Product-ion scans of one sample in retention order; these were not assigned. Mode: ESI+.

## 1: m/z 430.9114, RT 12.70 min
* 312.757 | 45
* 311.292 | 999
* 159.345 | 270
* 158.959 | 787

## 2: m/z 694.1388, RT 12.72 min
* 694.136 | 324
* 600.101 | 999
* 506.051 | 138
* 489.033 | 44
* 215.045 | 72
* 183.968 | 89

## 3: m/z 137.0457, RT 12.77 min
* 137.047 | 999
* 122.084 | 231
* 94.038 | 130

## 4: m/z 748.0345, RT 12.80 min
* 748.046 | 386
* 730.410 | 40
* 695.004 | 254
* 693.991 | 999
* 676.002 | 202
* 635.947 | 43
* 619.323 | 137
* 561.955 | 247
* 522.028 | 37
* 521.948 | 150
* 520.660 | 43
* 236.960 | 54

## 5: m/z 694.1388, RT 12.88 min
* 600.094 | 999
* 506.060 | 286
* 430.014 | 66

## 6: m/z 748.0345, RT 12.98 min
* 729.424 | 74
* 694.989 | 76
* 693.997 | 999
* 675.967 | 156
* 655.969 | 70
* 563.939 | 31
* 543.950 | 148
* 388.984 | 40
* 327.982 | 181
* 297.931 | 199
* 295.981 | 103
* 227.916 | 201
* 226.991 | 117
* 181.005 | 286
* 57.071 | 420

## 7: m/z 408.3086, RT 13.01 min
* 250.165 | 398
* 173.179 | 30
* 164.105 | 236
* 150.089 | 999
* 142.937 | 99
* 108.037 | 340
* 89.058 | 71

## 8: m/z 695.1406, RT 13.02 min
* 507.210 | 80
* 507.053 | 999
* 430.033 | 92
* 367.045 | 702
* 365.263 | 55
* 365.183 | 349

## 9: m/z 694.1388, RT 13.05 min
* 694.143 | 676
* 600.095 | 999
* 506.052 | 702
* 430.008 | 79
* 367.670 | 37
* 163.190 | 46
* 163.118 | 344
* 116.061 | 59

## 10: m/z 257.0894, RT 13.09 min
* 137.047 | 383
* 121.048 | 999
* 113.091 | 168

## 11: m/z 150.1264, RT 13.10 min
* 150.123 | 999
* 135.102 | 125
* 106.083 | 165

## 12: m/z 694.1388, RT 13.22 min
* 694.136 | 618
* 600.100 | 631
* 507.063 | 123
* 506.051 | 999
* 249.928 | 200

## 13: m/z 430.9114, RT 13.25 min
* 163.439 | 40
* 158.959 | 394
* 130.079 | 145
* 64.979 | 999

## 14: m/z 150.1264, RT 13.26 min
* 150.129 | 999
* 135.102 | 132
* 132.104 | 222

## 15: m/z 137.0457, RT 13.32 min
* 137.046 | 999
* 122.088 | 64
* 94.045 | 120

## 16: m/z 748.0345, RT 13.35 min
* 748.028 | 106
* 715.438 | 39
* 694.986 | 36
* 693.986 | 999
* 675.971 | 231
* 655.963 | 135
* 635.935 | 89
* 451.951 | 65
* 449.948 | 149
* 441.994 | 250
* 409.934 | 48
* 245.007 | 115
* 85.100 | 97

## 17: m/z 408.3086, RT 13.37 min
* 250.171 | 999
* 214.177 | 382
* 178.115 | 234
* 174.001 | 38
* 89.059 | 998

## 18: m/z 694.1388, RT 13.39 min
* 694.131 | 199
* 600.084 | 476
* 506.066 | 999
* 215.038 | 123

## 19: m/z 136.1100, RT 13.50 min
* 136.111 | 999
* 121.088 | 17
* 109.053 | 112

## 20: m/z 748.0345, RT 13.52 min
* 748.036 | 97
* 711.425 | 108
* 693.983 | 999
* 661.345 | 56
* 655.986 | 56
* 552.335 | 101
* 301.208 | 112
* 260.117 | 134
* 238.952 | 87

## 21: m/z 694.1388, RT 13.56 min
* 600.098 | 999
* 507.770 | 37
* 506.070 | 744
* 488.042 | 272
* 430.027 | 250
* 318.980 | 300

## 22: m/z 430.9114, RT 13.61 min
* 158.960 | 397
* 65.036 | 46
* 64.977 | 999

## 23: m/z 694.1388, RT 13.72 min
* 694.138 | 999
* 603.236 | 25
* 600.108 | 243
* 590.675 | 38
* 507.043 | 14
* 506.058 | 409
* 125.020 | 24

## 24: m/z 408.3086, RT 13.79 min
* 390.335 | 138
* 133.082 | 999
* 95.033 | 344
* 81.015 | 558
* 73.026 | 195

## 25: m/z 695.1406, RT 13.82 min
* 601.085 | 999
* 600.076 | 235
* 559.525 | 166
* 559.266 | 490
* 524.061 | 275
* 507.175 | 42
* 507.055 | 306
* 506.038 | 183
* 159.023 | 289

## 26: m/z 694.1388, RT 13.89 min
* 694.136 | 222
* 601.095 | 115
* 600.098 | 999
* 506.057 | 548
* 412.037 | 201
* 214.045 | 41
* 139.915 | 44
* 62.980 | 101

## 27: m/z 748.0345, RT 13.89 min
* 748.039 | 565
* 694.004 | 999
* 676.958 | 265
* 675.996 | 45
* 672.335 | 31
* 656.954 | 169
* 612.017 | 43
* 563.950 | 118
* 460.985 | 67
* 206.988 | 155
* 164.954 | 243

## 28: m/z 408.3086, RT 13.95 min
* 266.164 | 413
* 250.171 | 94
* 179.227 | 43
* 179.172 | 288
* 179.140 | 544
* 108.037 | 255
* 95.030 | 456
* 94.023 | 652
* 81.081 | 43
* 81.019 | 999

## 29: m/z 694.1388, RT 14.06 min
* 600.095 | 710
* 506.063 | 999
* 335.958 | 142

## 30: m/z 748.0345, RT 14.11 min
* 748.029 | 153
* 693.991 | 999
* 675.964 | 366
* 616.011 | 43
* 543.907 | 92
* 449.958 | 47
* 385.204 | 213
* 347.974 | 170
* 299.918 | 106
* 295.147 | 163
* 214.936 | 241
* 212.910 | 135

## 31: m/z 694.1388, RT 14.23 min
* 694.129 | 348
* 601.088 | 62
* 600.104 | 999
* 506.052 | 224
* 293.016 | 41

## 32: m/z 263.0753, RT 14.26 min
* 221.983 | 966
* 143.028 | 999
* 99.662 | 84
* 75.812 | 51

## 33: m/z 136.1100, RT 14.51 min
* 136.111 | 999
* 134.097 | 160

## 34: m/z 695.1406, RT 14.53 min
* 601.100 | 999
* 600.083 | 39
* 507.067 | 382
* 412.989 | 117
* 397.117 | 301
* 184.109 | 39
* 184.037 | 290

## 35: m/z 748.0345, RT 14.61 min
* 736.244 | 163
* 701.412 | 120
* 696.751 | 48
* 694.992 | 172
* 693.976 | 999
* 675.966 | 653
* 655.938 | 156
* 632.359 | 85
* 561.961 | 92
* 544.036 | 45
* 543.943 | 298
* 416.738 | 54
* 236.062 | 54
* 235.973 | 800
* 210.920 | 405

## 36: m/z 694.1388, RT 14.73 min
* 601.506 | 34
* 600.939 | 32
* 600.100 | 639
* 506.054 | 999
* 223.260 | 46

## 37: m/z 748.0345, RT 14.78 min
* 729.416 | 449
* 694.972 | 35
* 694.180 | 35
* 693.996 | 999
* 693.342 | 51
* 675.972 | 223
* 562.099 | 34
* 561.961 | 322
* 551.312 | 125
* 514.800 | 57
* 459.982 | 233
* 411.356 | 40
* 299.933 | 403
* 297.926 | 47
* 225.929 | 196

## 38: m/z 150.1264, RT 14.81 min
* 150.125 | 999
* 135.860 | 109
* 117.084 | 114
* 91.629 | 35

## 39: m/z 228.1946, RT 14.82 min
* 175.138 | 289
* 95.153 | 32
* 95.084 | 670
* 81.120 | 128
* 81.070 | 999

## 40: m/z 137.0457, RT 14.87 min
* 137.046 | 999
* 120.073 | 69
* 94.035 | 193

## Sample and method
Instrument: 6530A Q-TOF LC/MS
Preparation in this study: Standards analysed by LC-MS/MS on an Agilent 6530A Q-TOF with collision energies of 10, 20 and 30 eV.
Run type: standard
Title: Schizokinen and its analogues - MS2 - molecular networking
Accession: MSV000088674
